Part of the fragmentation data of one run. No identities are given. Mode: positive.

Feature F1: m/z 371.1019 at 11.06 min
mz: [285.0106, 355.0710, 266.9998, 281.0522, 299.0619, 149.0453, 339.0387, 268.9794, 133.0865]
rel: [9999, 7587, 5414, 1000, 673, 480, 436, 321, 313]

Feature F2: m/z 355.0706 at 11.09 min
mz: [266.9837, 337.2278, 285.0793, 295.0880, 269.0858, 297.2173, 209.1267, 319.2164, 309.2148, 336.2635, 339.1175, 281.1328, 267.9309, 225.0519, 311.1515, 251.1843, 183.0628, 223.1724, 255.1843]
rel: [9999, 3631, 2207, 2106, 957, 820, 574, 567, 566, 522, 498, 488, 451, 406, 402, 390, 385, 325, 302]

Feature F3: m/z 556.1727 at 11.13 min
mz: [223.0642, 281.0519, 355.0708, 299.0613, 225.0439, 285.0120, 133.0859, 538.3738, 266.9986, 297.0852, 510.3483, 207.0326, 365.2736, 325.8653, 114.1032, 338.7504, 137.0428, 435.6794, 346.9460, 134.8942]
rel: [9999, 8116, 6627, 4349, 3100, 1999, 1672, 1280, 1140, 1119, 1017, 938, 633, 621, 611, 590, 559, 531, 528, 509]

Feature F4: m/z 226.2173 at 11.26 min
mz: [86.0796, 167.1693, 166.1120, 100.0528, 208.1385, 150.1592, 209.2362, 123.0841, 155.2039, 168.1191, 72.0553, 122.1617, 180.1660, 193.1332, 138.0949, 184.1533, 198.1629, 127.1504, 144.1703, 149.0540, 190.2022]
rel: [9999, 9802, 6999, 6982, 5683, 2786, 2538, 2163, 1261, 1191, 1064, 871, 777, 751, 624, 560, 545, 421, 360, 337, 328]

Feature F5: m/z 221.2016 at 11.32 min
mz: [203.1485, 193.1660, 161.0966, 179.1518, 204.1252, 111.1040, 165.1013, 164.1812, 125.0378, 121.0539, 137.1741]
rel: [9999, 1522, 1424, 1363, 1192, 869, 600, 547, 471, 343, 319]

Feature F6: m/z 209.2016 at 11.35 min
mz: [191.0740, 167.1424, 182.2270, 149.1114, 152.1779, 192.2072, 139.1230, 151.1228, 100.1289, 163.1720, 181.1373, 113.0765, 153.1570, 125.0609, 166.0503, 121.1643, 165.1845]
rel: [9999, 3999, 3334, 3081, 2929, 2145, 1959, 1821, 1023, 812, 799, 735, 604, 418, 414, 410, 398]

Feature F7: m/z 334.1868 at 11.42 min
mz: [317.1237, 101.0783, 171.1400, 115.1466, 97.0535, 316.2830, 169.0223, 149.0038, 99.0226, 274.1249, 109.0499, 113.1080, 111.1055, 299.1609, 95.0219, 167.1417, 257.1401, 153.1261, 275.1479, 157.0947, 123.0860, 271.2921, 204.1507, 141.0600, 267.1137, 283.2658, 131.1310, 277.1974]
rel: [9999, 4680, 4355, 3713, 3506, 3181, 2990, 2622, 2356, 2273, 2127, 2059, 1964, 1732, 1608, 1501, 1348, 1294, 1132, 1122, 988, 964, 923, 898, 897, 897, 845, 711]

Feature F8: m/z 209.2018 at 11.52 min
mz: [209.2036, 191.0576, 148.9984, 167.0823, 192.2059, 151.1102, 135.1572, 177.1818, 133.1565, 123.0322, 181.1270]
rel: [9999, 8025, 4070, 3095, 1095, 956, 471, 316, 313, 302, 272]

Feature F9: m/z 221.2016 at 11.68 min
mz: [203.1261, 175.1890, 179.1588, 161.1649, 163.1133, 193.1295, 204.0779, 177.1476, 164.2109, 122.9752, 161.9671, 165.0804, 147.1787, 185.1557, 109.0617, 137.1121, 113.0310]
rel: [9999, 2958, 1924, 1800, 1449, 1380, 1183, 1005, 897, 733, 725, 607, 606, 528, 488, 344, 328]

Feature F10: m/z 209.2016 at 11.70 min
mz: [209.2016, 191.1391, 149.0339, 166.9949, 139.1207, 151.0996, 192.1466, 163.1884, 124.1581, 177.1715, 153.1661, 181.1171]
rel: [9999, 6499, 3408, 3075, 1509, 827, 809, 719, 580, 471, 467, 316]

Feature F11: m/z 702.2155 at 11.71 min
mz: [355.0708, 341.0184, 223.0643, 429.0895, 281.0523, 359.0303, 371.1013, 299.0632, 285.0114, 149.0459, 266.9991, 297.0851, 209.1992, 346.2037, 207.0306, 258.2904, 640.9122]
rel: [9999, 2993, 2673, 2114, 2054, 1896, 1709, 1274, 1061, 895, 583, 512, 438, 393, 339, 310, 301]

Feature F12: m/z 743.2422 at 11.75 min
mz: [725.5062, 683.5029, 685.2044, 726.5652, 669.3483, 658.3195, 699.2752, 593.0219, 724.7649, 661.2086, 682.8072, 613.4796, 569.2536, 311.3395, 555.3045, 595.1927, 657.3735, 655.3561, 654.6746, 615.3233, 339.0983, 369.1913, 640.8611, 365.2001, 597.3116, 583.4460, 535.3345, 409.1760]
rel: [9999, 8356, 5714, 5300, 5242, 5032, 4874, 4560, 4426, 4140, 4012, 3924, 3698, 3684, 3313, 3234, 3127, 2844, 2835, 2683, 2561, 2509, 2429, 2355, 2176, 2093, 2089, 2075]

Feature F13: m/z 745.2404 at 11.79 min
mz: [727.6236, 685.0721, 613.4532, 709.1877, 615.3917, 673.4285, 728.6287, 657.4226, 491.1736, 483.5123, 637.4695, 685.7287, 506.1469, 616.4441, 572.4877, 557.3138, 648.2964, 445.1231, 313.3037, 337.0679, 514.6082, 591.5178, 582.4595, 442.1105, 630.4661, 456.1375, 710.7725, 687.4166]
rel: [9999, 4296, 2871, 2439, 2262, 2259, 2088, 1598, 1496, 1443, 1300, 1294, 1286, 1223, 1217, 1212, 1164, 1163, 1153, 1137, 1093, 1072, 1064, 1009, 981, 931, 888, 861]

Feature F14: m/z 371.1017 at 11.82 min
mz: [285.0107, 355.0709, 266.9999, 281.0520, 299.0622, 149.0452, 339.0392, 268.9783]
rel: [9999, 7929, 5307, 932, 611, 485, 455, 378]

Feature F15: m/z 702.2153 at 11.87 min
mz: [355.0712, 341.0188, 223.0640, 285.0110, 359.0312, 281.0526, 149.0449, 299.0639, 267.0008, 429.0885, 225.0435, 371.1045, 324.9764, 401.8737, 319.6848, 559.0546, 591.2499, 106.9200, 98.8791, 269.9837, 535.9214, 148.9206, 490.3292, 94.0550]
rel: [9999, 3715, 2600, 2383, 2329, 2123, 1455, 1429, 1160, 1017, 940, 613, 542, 431, 428, 407, 398, 384, 376, 364, 356, 354, 336, 316]

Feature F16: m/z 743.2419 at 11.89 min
mz: [682.9246, 725.7243, 685.3719, 593.3823, 324.2259, 311.2843, 528.7379, 683.9425, 700.5656, 727.0035, 707.3205, 569.5361, 597.5457, 424.2633, 568.4282, 609.5201, 555.4335, 613.4662, 726.3937, 523.9567, 527.3627, 375.1533, 483.4000, 323.3509, 643.4365, 429.3484, 606.2805, 381.1838]
rel: [9999, 8074, 7379, 5326, 5209, 5102, 4754, 3760, 3427, 3409, 3268, 3057, 2972, 2929, 2727, 2715, 2629, 2549, 2363, 2336, 2319, 2315, 2299, 2280, 2209, 2143, 2127, 2125]

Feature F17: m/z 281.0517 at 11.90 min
mz: [281.0490, 263.1187, 221.2391, 235.1929, 168.1925, 245.1424, 169.2186, 223.2029, 207.1922, 193.1621, 267.0445, 239.1353, 195.0012, 237.1401, 253.2264, 179.1507, 220.1348, 180.1522, 263.9166, 181.9513, 183.2047, 139.1499, 209.2116, 203.2192, 150.1569]
rel: [9999, 1634, 366, 353, 255, 189, 188, 166, 157, 133, 101, 90, 87, 78, 76, 70, 68, 64, 64, 63, 63, 61, 57, 52, 51]

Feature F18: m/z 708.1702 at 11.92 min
mz: [673.1883]
rel: [9999]

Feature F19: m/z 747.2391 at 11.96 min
mz: [729.4719, 730.5519, 547.4869, 739.6086, 738.9212, 703.3287, 687.6583, 659.6128, 670.5839, 689.9451, 662.2151, 653.6322, 428.2603, 297.2791, 457.2909, 586.3230, 686.5939, 451.0393, 519.3568, 713.4946, 545.3896, 563.2987, 571.3905, 616.3463, 543.4788, 671.4615, 561.8083, 598.2486]
rel: [9999, 4738, 3570, 2450, 1941, 1847, 1660, 1544, 1396, 1177, 1114, 1011, 1009, 964, 920, 883, 824, 801, 767, 754, 726, 719, 697, 697, 682, 679, 660, 637]

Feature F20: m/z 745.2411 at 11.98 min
mz: [727.5264, 660.1743, 685.5508, 684.4506, 557.2164, 728.7019, 660.9761, 657.3871, 701.2539, 686.8792, 663.4665, 483.2270, 499.2407, 709.6237, 664.3700, 399.2658, 683.0325, 401.2031, 687.5511, 423.2853, 681.8864, 238.0409, 547.2932, 610.9393, 643.7477, 540.1499, 691.1316, 567.4634]
rel: [9999, 4055, 3342, 2942, 2610, 2531, 2416, 2178, 2013, 1968, 1817, 1731, 1522, 1465, 1405, 1302, 1278, 1201, 1171, 1149, 1131, 1112, 1080, 1018, 1016, 983, 961, 952]

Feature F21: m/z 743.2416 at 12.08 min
mz: [725.3269, 682.8098, 726.5566, 658.6641, 668.7640, 698.8854, 311.3000, 685.3254, 557.2376, 708.2380, 657.6315, 613.3325, 707.2777, 660.9120, 669.5889, 423.2050, 497.6058, 609.5569, 593.0751, 555.2816, 385.0900, 649.8022, 525.2286, 629.2372, 569.3405, 381.2332, 367.2717, 684.5636]
rel: [9999, 4437, 3103, 2319, 2127, 2127, 2103, 2084, 1868, 1821, 1732, 1690, 1670, 1580, 1496, 1426, 1413, 1352, 1324, 1292, 1291, 1263, 1260, 1253, 1223, 1202, 1199, 1187]

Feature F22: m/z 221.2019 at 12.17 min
mz: [203.1207, 175.1898, 163.1063, 165.0261, 193.2140, 179.1195, 133.1772, 185.1581, 204.2229, 123.0839, 159.1578, 146.9956, 137.0892, 151.0979, 149.1369]
rel: [9999, 5567, 4032, 1716, 1677, 1629, 973, 836, 780, 610, 598, 574, 567, 529, 503]

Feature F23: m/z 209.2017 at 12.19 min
mz: [191.1205, 167.1510, 149.1471, 139.1638, 153.1624, 192.1892, 151.1799, 135.1424]
rel: [9999, 3979, 3863, 3048, 1540, 1447, 1077, 547]

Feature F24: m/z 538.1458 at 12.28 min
mz: [521.2635, 520.4429, 519.6957, 480.2531, 453.1066, 478.3962, 505.2272, 479.1781, 420.0537, 477.7169, 475.6995, 283.2798, 532.5353, 530.0449, 335.3310, 437.4985, 456.1575, 502.2172, 323.1076, 238.0568, 295.0976, 503.4978, 449.3254, 450.1726, 526.7844, 177.1659, 510.4321, 508.2798]
rel: [9999, 3441, 3057, 2732, 1791, 1762, 1713, 1327, 1317, 1256, 793, 781, 778, 688, 666, 627, 583, 489, 446, 442, 435, 434, 433, 423, 416, 403, 401, 396]

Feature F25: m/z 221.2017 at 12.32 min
mz: [221.2022, 203.1489, 175.1794, 161.0942, 179.0638, 193.1291, 163.1903, 204.1742, 165.1525, 162.1395, 151.1250, 180.0012, 111.1029]
rel: [9999, 2436, 575, 531, 352, 325, 316, 263, 186, 164, 149, 99, 76]

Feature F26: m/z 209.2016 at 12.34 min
mz: [191.1977, 149.0769, 182.2260, 167.1745, 152.1337, 139.1635, 192.2409, 113.1072, 166.1977, 153.1273, 135.0816, 121.0866, 125.1135, 138.0875]
rel: [9999, 4718, 4328, 3925, 3117, 2235, 1974, 836, 758, 656, 487, 428, 322, 311]

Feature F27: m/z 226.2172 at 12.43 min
mz: [167.1821, 100.1241, 166.0766, 141.1508, 208.1464, 123.1241, 209.1594, 169.2106, 180.2166, 126.1196, 155.1006, 127.1297, 122.1117, 136.0955]
rel: [9999, 8455, 5272, 4572, 4543, 1795, 1197, 598, 505, 498, 466, 465, 337, 336]

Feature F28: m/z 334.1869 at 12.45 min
mz: [317.1268, 171.0831, 169.0909, 97.1285, 316.1066, 101.1163, 167.0634, 115.0435, 149.1270, 109.1176, 113.0874, 99.0003, 157.1499, 123.0713, 110.9621, 257.2151, 274.0485, 204.1997, 299.1642, 131.0629, 271.1290, 277.1490, 125.0266, 267.1696, 127.1154, 275.1018, 139.1304, 173.1398]
rel: [9999, 4862, 4740, 4146, 3976, 3952, 3574, 3356, 3034, 2993, 2829, 2779, 2279, 2187, 1982, 1808, 1651, 1524, 1389, 1380, 1159, 1077, 972, 937, 932, 873, 820, 665]

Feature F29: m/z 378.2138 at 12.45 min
mz: [97.0643, 99.0433, 360.1056, 272.8989, 123.0789, 127.9186, 171.0765, 90.0727, 360.2662, 359.2492, 250.7293, 229.9781, 329.9867, 95.0850, 145.9361]
rel: [9999, 5938, 5701, 5665, 5433, 5348, 5237, 5093, 4972, 4770, 4725, 4356, 4308, 4064, 3960]

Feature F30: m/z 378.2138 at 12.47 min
mz: [378.2099, 360.1926, 361.2634, 318.1762, 113.0876, 248.2042, 343.1638, 290.2969, 115.1180, 123.1440, 337.1411, 334.1072, 322.1991, 101.1243, 341.9898, 293.1192, 315.1770, 111.1267, 97.1206, 251.0962, 141.1332, 149.0924, 333.3923, 167.0836, 196.1981, 195.1619, 319.0650, 237.0795]
rel: [9999, 3667, 2793, 1355, 1092, 986, 972, 757, 682, 663, 636, 583, 579, 564, 556, 539, 536, 529, 506, 499, 432, 409, 384, 383, 372, 361, 350, 345]

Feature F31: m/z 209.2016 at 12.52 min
mz: [191.0963, 167.1856, 149.0647, 152.1523, 192.1473, 151.0986, 113.1323, 100.1085, 135.0879, 165.1824]
rel: [9999, 4334, 3621, 2393, 1780, 1505, 855, 783, 714, 483]

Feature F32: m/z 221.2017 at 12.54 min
mz: [203.2047, 163.0992, 161.1077, 175.1704, 193.2043, 178.9834, 204.1893, 109.0381, 111.0448, 125.0972, 147.1007, 113.0850, 165.0786, 177.1641, 133.1635, 123.1654, 162.1629, 151.1754]
rel: [9999, 1991, 1888, 1826, 1573, 1542, 1049, 878, 832, 776, 740, 656, 528, 526, 503, 402, 350, 312]

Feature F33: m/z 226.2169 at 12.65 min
mz: [167.1576, 100.1049, 86.1049, 166.1427, 208.2499, 141.0796, 150.1620, 209.1551, 123.1461, 126.1625, 143.1833, 184.1632, 155.1326, 190.1598, 169.1395, 198.1150, 152.1906, 140.1602]
rel: [9999, 7408, 7348, 7014, 4878, 4101, 3810, 2755, 2365, 545, 505, 492, 463, 443, 421, 377, 363, 307]

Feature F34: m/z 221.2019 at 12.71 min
mz: [221.1982, 203.1036, 175.1841, 179.1911, 161.2004, 113.0136, 204.1924, 193.1558, 177.1998, 133.1414, 125.1629, 147.0927, 136.1647, 123.1120, 111.1053, 149.1980]
rel: [9999, 1781, 434, 434, 417, 259, 225, 179, 170, 138, 99, 73, 67, 64, 60, 57]

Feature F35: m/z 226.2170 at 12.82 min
mz: [167.1642, 100.0787, 86.1045, 166.0869, 208.1255, 141.1640, 150.1236, 123.0615, 168.1684, 184.2041, 209.1819, 169.1200, 180.1598, 124.0612, 126.1327, 144.0195, 136.1345, 127.1676, 95.1092]
rel: [9999, 8216, 7872, 6493, 5379, 4312, 2972, 2079, 2072, 1675, 1378, 1262, 1065, 1039, 597, 510, 470, 439, 400]

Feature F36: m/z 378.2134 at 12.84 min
mz: [97.0646, 99.0441, 115.0759, 141.0909, 123.0808, 101.0603, 113.0604, 326.9290, 200.8951, 286.7661, 172.9306]
rel: [9999, 9687, 7141, 6685, 6368, 6077, 5500, 4862, 4523, 4330, 4137]

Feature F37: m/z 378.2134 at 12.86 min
mz: [360.2160, 361.1613, 318.1250, 115.1051, 320.2336, 123.1258, 111.1139, 293.0839, 290.0400, 316.2786, 342.1514, 141.0405, 157.1358, 343.1349, 181.2038, 315.2253, 279.2091, 319.1093, 113.0262, 109.0653, 155.1726, 355.2487, 153.1427, 248.1870, 243.2587, 321.1954, 139.0801, 304.0775]
rel: [9999, 4962, 3197, 3104, 2321, 1810, 1778, 1419, 1285, 1235, 1176, 1079, 1068, 988, 982, 981, 932, 904, 896, 850, 841, 802, 755, 746, 706, 632, 631, 611]

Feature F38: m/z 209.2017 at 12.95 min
mz: [191.0840, 167.0857, 149.1071, 152.1810, 182.2335, 139.1118, 192.2130, 153.1536, 151.1279, 181.1306, 166.1473, 177.1259, 135.1508, 109.1254, 193.0372]
rel: [9999, 3716, 3517, 2816, 2342, 1780, 1499, 1033, 1002, 572, 552, 525, 511, 332, 309]

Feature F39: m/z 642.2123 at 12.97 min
mz: [355.0711, 237.0801, 285.0096, 281.0516, 341.0203, 359.0307, 266.9981, 299.0628, 223.0642, 209.2001, 178.9641, 314.1804, 102.0955, 336.7509, 146.0005, 332.0056, 239.8591, 470.5161]
rel: [9999, 5068, 2160, 2135, 1722, 1095, 1066, 962, 910, 700, 607, 592, 542, 493, 480, 477, 476, 467]

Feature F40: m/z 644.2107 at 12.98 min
mz: [595.1004, 373.0736, 609.1963, 371.1112, 447.0836, 357.0808, 223.0569, 372.1588, 225.0145, 627.5881, 356.1176, 355.0884, 446.1921]
rel: [9999, 2090, 1422, 1243, 1234, 989, 684, 625, 581, 449, 446, 410, 313]

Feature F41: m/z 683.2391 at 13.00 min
mz: [665.4114, 625.3311, 623.4908, 639.3259, 595.0762, 553.3826, 622.7043, 598.1689, 609.1860, 666.4186, 674.1376, 653.4842, 323.2196, 509.4244, 423.2422, 325.2306, 464.2062, 381.2151, 569.1715, 497.3629, 647.3903, 439.3386, 621.2370, 607.0497, 535.4646, 425.2651, 523.6182, 493.4413]
rel: [9999, 6849, 6045, 5270, 4956, 4120, 3864, 3839, 3331, 2923, 2703, 2359, 2312, 2087, 2069, 2004, 1948, 1817, 1794, 1785, 1784, 1778, 1773, 1713, 1698, 1663, 1650, 1639]

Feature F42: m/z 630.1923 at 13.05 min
mz: [355.0706, 223.0644, 281.0515, 285.0102, 299.0618, 225.0432, 266.9992, 341.0166, 207.0329, 359.0291, 371.1007]
rel: [9999, 4528, 3144, 2346, 1687, 1455, 934, 925, 599, 565, 408]

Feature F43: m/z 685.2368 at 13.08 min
mz: [667.5114, 668.6451, 597.2043, 627.2852, 555.3892, 625.5609, 641.2014, 624.7599, 600.1606, 439.3250, 649.3782, 601.0720, 467.2720, 495.3987, 430.1688, 603.3494, 570.4941, 367.1996, 429.1833, 381.1476, 351.1707, 497.2558, 415.2708, 581.0876, 537.2900, 513.2839, 553.3466, 653.5782]
rel: [9999, 5165, 2337, 2116, 1990, 1841, 1643, 1539, 1489, 1274, 1250, 1066, 1056, 911, 775, 774, 698, 685, 662, 651, 630, 619, 616, 613, 603, 592, 580, 558]

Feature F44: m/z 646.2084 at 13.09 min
mz: [597.1098, 629.5607, 628.5590, 637.5695, 561.1843, 448.9616, 586.3076, 611.4390, 588.6249, 375.2844, 610.8123, 595.5327, 587.7505, 516.3149, 373.0897, 583.2112, 584.2364, 602.4406, 358.1498, 627.7107, 601.0395, 564.1695, 225.0930, 340.3250, 359.0474, 357.1997, 531.3270, 545.1501]
rel: [9999, 9342, 4803, 2946, 2785, 2508, 2334, 2007, 1758, 1501, 1330, 1262, 1171, 1166, 1101, 1069, 976, 974, 952, 936, 828, 790, 757, 731, 717, 692, 680, 676]

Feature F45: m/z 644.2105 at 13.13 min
mz: [595.1285, 627.5967, 626.7413, 373.2167, 447.1625, 609.3234, 223.0233, 584.2291, 586.3274, 459.3448, 559.1124, 371.1004, 625.7815, 225.1120, 357.0749, 608.5515, 355.2798, 600.2845, 562.4557, 593.6556, 207.0994, 582.3803, 413.3737, 581.4860, 556.1993, 579.2437, 598.3235, 209.1891]
rel: [9999, 4573, 2273, 1511, 1499, 1488, 1327, 1261, 1237, 1189, 1174, 1162, 1012, 1011, 846, 787, 572, 569, 530, 515, 434, 408, 383, 375, 375, 364, 361, 350]

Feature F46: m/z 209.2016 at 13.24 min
mz: [191.1846, 182.2002, 149.1585, 167.1589, 139.1164, 192.2179, 151.1561, 124.1560, 153.0972, 121.1073, 123.0742, 173.1270]
rel: [9999, 3982, 3007, 2897, 2140, 1971, 1424, 1083, 836, 616, 612, 502]

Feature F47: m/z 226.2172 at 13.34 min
mz: [167.1806, 166.1129, 208.2663, 141.0935, 150.1846, 209.2626, 168.1633, 184.1287, 136.1494, 192.1982]
rel: [9999, 6244, 4734, 4431, 1726, 1648, 1610, 678, 455, 408]

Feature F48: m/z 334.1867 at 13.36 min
mz: [317.1176, 115.0892, 171.1387, 97.0608, 316.2148, 113.0603, 101.0323, 167.1247, 169.0631, 99.0791, 149.0752, 111.0338, 157.1334, 257.2043, 109.1180, 131.0799, 204.1588, 123.1406, 187.1755, 299.2388, 249.1472, 271.1511, 267.2405, 274.2106, 127.0908, 141.1383, 125.1434, 172.9903]
rel: [9999, 3409, 3396, 3238, 3105, 3069, 2598, 2444, 2396, 2218, 2159, 1944, 1657, 1482, 1354, 1318, 1252, 1219, 1064, 1002, 996, 940, 928, 844, 798, 780, 734, 712]

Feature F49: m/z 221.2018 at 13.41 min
mz: [203.1706, 175.1511, 163.2099, 161.1480, 113.1150, 125.1119, 204.1527, 165.1860, 123.1407, 185.1474, 111.1127, 164.0588, 133.1386, 193.1292, 135.1107]
rel: [9999, 2650, 2139, 1310, 923, 909, 870, 859, 687, 657, 512, 445, 414, 399, 310]

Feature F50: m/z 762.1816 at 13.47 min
mz: [534.9719, 149.0453, 221.0852, 460.9530, 400.9857, 147.0661, 355.0728, 299.0630, 281.0506, 239.0968, 418.9983, 285.0095, 415.0301, 225.0418, 590.8369, 344.9746, 182.1849, 175.8353, 122.0193, 684.8713, 231.8204, 671.0795, 222.1060, 527.6984]
rel: [9999, 5864, 3488, 2925, 2463, 1620, 903, 850, 770, 757, 748, 597, 554, 500, 397, 375, 358, 353, 349, 316, 312, 310, 309, 306]

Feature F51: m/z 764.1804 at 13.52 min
mz: [729.2228, 728.5825, 713.1525, 746.0809]
rel: [9999, 2226, 1940, 422]

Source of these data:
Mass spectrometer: LTQ Velos ETD
Method: lipidomics LC-MS/MS positive mode
Run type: blank
Study: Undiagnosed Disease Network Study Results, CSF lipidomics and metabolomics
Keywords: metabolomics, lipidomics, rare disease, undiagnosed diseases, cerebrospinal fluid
